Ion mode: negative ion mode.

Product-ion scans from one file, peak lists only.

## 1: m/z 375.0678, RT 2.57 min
MZ height
375.0677 999

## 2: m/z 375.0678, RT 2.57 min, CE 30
MZ height
375.0703 999

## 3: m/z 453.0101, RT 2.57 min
MZ height
453.0099 999

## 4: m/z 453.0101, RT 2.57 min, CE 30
MZ height
72.6529 693
96.8592 999

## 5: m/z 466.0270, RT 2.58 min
MZ height
465.0248 36
466.0271 999

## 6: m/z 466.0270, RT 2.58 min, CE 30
MZ height
466.0257 999

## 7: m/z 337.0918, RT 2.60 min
MZ height
337.0921 999

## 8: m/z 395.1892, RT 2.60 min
MZ height
191.0529 999
192.0556 59
395.1896 533

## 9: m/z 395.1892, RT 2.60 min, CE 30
MZ height
327.1070 849
349.1858 999

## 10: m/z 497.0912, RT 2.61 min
MZ height
387.1651 359
388.1673 47
431.1913 999
432.1937 170
433.1951 25
497.0912 45

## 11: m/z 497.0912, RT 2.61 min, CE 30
MZ height
72.5056 852
96.8583 999

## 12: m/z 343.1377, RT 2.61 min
MZ height
343.1376 999
